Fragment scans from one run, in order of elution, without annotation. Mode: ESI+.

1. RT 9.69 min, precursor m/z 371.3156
355.0280 14
284.7950 6
146.9960 25
133.1460 5
129.0391 100
111.0261 62
101.0100 24
72.9150 7
70.9860 5

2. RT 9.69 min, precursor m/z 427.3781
377.2490 20
367.8620 21
350.3210 29
296.1121 27
287.2200 26
269.1960 100
244.9120 24
220.9070 16
209.0470 15
203.1181 78
147.1170 28
128.9480 60
111.1451 51
70.9460 11

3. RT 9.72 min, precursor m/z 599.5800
234.9121 7
147.1320 7
137.1651 5
133.1190 19
119.0590 9
107.0100 29
96.0011 15
95.1180 83
93.9820 9
93.0970 49
91.0400 18
83.0260 16
80.9640 100
79.0270 15

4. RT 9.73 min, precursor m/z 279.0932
279.0911 100
261.3170 2
250.9950 7
223.0930 10
218.9940 10
204.9561 1
195.8600 1
195.0950 4
179.1310 1
167.1930 2
165.0211 2
148.8940 7
91.0840 1
80.9600 3

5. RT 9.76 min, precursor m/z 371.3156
355.1330 5
284.9351 5
147.0000 46
129.0270 100
111.0210 58
101.0710 31
91.0370 6
73.0521 7
71.0751 19
68.9740 4

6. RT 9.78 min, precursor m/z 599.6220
263.2970 10
147.1180 11
137.1261 18
135.1800 11
133.0280 17
121.0891 24
119.0650 16
109.0061 55
107.0740 17
97.0520 20
93.0980 32
83.0530 17
81.0490 100
79.0320 20

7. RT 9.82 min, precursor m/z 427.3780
381.2920 30
375.2900 9
328.7680 19
324.3641 12
291.1180 21
287.0900 8
267.9550 16
259.2350 29
207.2540 17
206.2621 33
203.0681 100
138.9850 16
111.0720 30
100.9691 10

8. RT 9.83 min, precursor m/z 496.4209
479.4120 61
375.3520 8
371.4310 10
343.0150 11
303.9370 9
303.0901 10
301.1410 12
292.9820 8
283.0870 100
215.9330 11
176.9680 11
165.1600 12
133.0910 39
89.0240 53

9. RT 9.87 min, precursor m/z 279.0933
251.9980 12
251.0640 100
232.9420 26
222.9960 51
219.0011 94
201.0960 18
195.0791 34
190.8070 11
176.9610 7
167.0470 37
164.8110 10
148.9561 65
147.1800 6
91.1190 8

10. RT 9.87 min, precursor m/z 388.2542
371.3510 93
296.3100 20
258.8320 8
146.9490 72
140.1060 5
132.9800 26
129.0190 100
111.0310 42
101.0021 27
89.0350 55
83.0070 6
70.9121 18

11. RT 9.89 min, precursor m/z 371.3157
355.0930 10
354.2010 8
233.1680 5
147.0480 57
129.0641 100
111.1170 68
101.0561 33
71.0360 14

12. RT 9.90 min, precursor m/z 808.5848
184.0271 100

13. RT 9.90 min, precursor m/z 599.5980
149.1330 15
135.1231 21
132.9930 16
123.1620 18
121.1630 46
106.9930 28
105.0760 24
97.0710 18
95.0600 100
93.0500 36
90.9080 18
83.0080 35
81.0560 79
78.9910 14

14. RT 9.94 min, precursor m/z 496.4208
479.4610 20
478.1520 6
412.7650 5
375.2250 7
292.9301 12
283.0550 100
271.1500 12
256.9960 6
244.8240 7
216.9820 11
207.1410 7
176.9721 21
133.0430 13
89.0590 40

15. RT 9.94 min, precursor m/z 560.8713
288.9880 100
247.7350 5
220.9690 52
217.2620 8
133.0150 7
91.0570 5

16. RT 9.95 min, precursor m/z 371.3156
355.0910 11
259.2760 8
147.1060 67
128.9910 100
110.9891 47
101.1060 28
83.0110 8
71.0180 14

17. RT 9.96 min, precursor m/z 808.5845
762.9380 33
752.8000 25
749.2920 18
748.6120 17
740.7490 100
724.7090 26
672.8541 87
666.5960 14
624.1790 12
622.7590 13
562.8350 12
537.0290 16
536.5990 14
283.1620 27

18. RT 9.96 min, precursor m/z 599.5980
149.0811 27
145.1851 17
135.0670 88
133.0881 21
122.1511 15
121.1170 100
119.1150 20
109.1031 100
107.1200 55
105.0370 39
97.0590 40
83.0601 57
81.0451 96
79.0490 52

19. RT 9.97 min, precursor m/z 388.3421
371.2300 94
370.1350 8
328.8700 4
305.1580 7
271.0750 6
259.1800 19
252.8860 10
246.7650 14
177.0720 7
147.0520 51
133.0850 29
129.0860 100
88.0570 6

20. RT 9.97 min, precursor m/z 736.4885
736.4971 100
693.6770 14
693.2470 15
680.0291 14
595.5490 42
573.3800 23
526.8560 5
464.8210 10
452.4070 11
378.7360 9
349.7630 11
204.8961 7
87.8810 7
87.0490 5

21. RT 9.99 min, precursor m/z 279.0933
261.0360 7
255.9480 7
251.1541 55
243.0901 10
223.0280 73
218.8540 27
215.1780 8
201.0190 42
195.1410 39
176.8431 6
172.0911 12
164.9650 19
149.0490 100
143.0570 6

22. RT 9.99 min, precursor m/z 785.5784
602.0050 7
601.5651 100
584.9700 5
378.8551 17
335.0670 5
310.8300 6
242.8080 14
226.8530 7
217.0100 4
183.9041 11

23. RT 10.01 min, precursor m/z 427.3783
409.1451 42
359.2031 54
328.7150 23
303.7390 31
290.9800 31
258.8840 18
233.2390 28
203.2220 100
181.0130 16
177.0630 19
154.8570 21
138.9850 17
129.0960 48
121.1290 23

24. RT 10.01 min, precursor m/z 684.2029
580.3200 12
429.1600 100
401.0850 18
358.9900 58
355.0410 68
342.7940 13
340.9050 56
327.2000 14
295.0610 17
229.7470 16
224.9660 33
145.0960 15
105.1380 15
91.0060 14

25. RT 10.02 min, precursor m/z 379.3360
309.0620 18
295.2061 18
269.2101 12
255.2030 15
253.1630 32
243.1170 9
199.2401 12
159.0360 30
145.0800 24
121.1101 9
106.9390 15
83.0940 33
81.0371 19
69.0270 100

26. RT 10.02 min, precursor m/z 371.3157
355.0240 12
352.8921 6
285.0110 6
259.1010 9
240.9941 8
146.8930 52
128.9901 100
111.0670 65
101.0721 21
98.8650 5
71.0871 26

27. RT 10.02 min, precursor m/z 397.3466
313.3340 19
313.0030 22
295.0950 100
271.1561 57
253.0310 82
239.2000 25
231.2200 19
187.0330 20
177.2090 25
149.0200 55
145.9490 35
122.9731 38
92.9880 22
70.0780 36

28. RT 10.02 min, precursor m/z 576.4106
559.6430 42
559.2960 100
508.6820 11
447.2120 48
321.2890 14
304.8641 61
303.8590 23
293.0680 10
288.8951 10
277.1710 71
233.0450 52
133.1241 13
121.0770 39
89.0521 82

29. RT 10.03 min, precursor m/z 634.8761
617.4530 5
492.9041 4
430.9050 5
401.9270 6
362.8170 29
295.0370 8
291.2110 7
227.0440 100
226.2451 7
176.8560 5
165.0371 5
159.0151 18
150.9500 4
90.8930 8

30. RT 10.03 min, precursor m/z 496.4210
480.4050 5
478.5020 7
451.5290 6
450.8281 7
428.9300 8
357.4260 6
283.1230 100
271.1950 8
235.0941 7
222.8790 6
193.1770 6
151.0460 10
132.9610 24
86.0480 5

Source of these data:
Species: Komagataella phaffii
Instrument: Orbitrap ID-X
Material: yeast cells
Method: reverse phase, positive mode, MSn (MS3) on Orbitrap ID-X
Title: Komagataella phaffii lipids RP IDX
Tags: yeast, RP, lipids
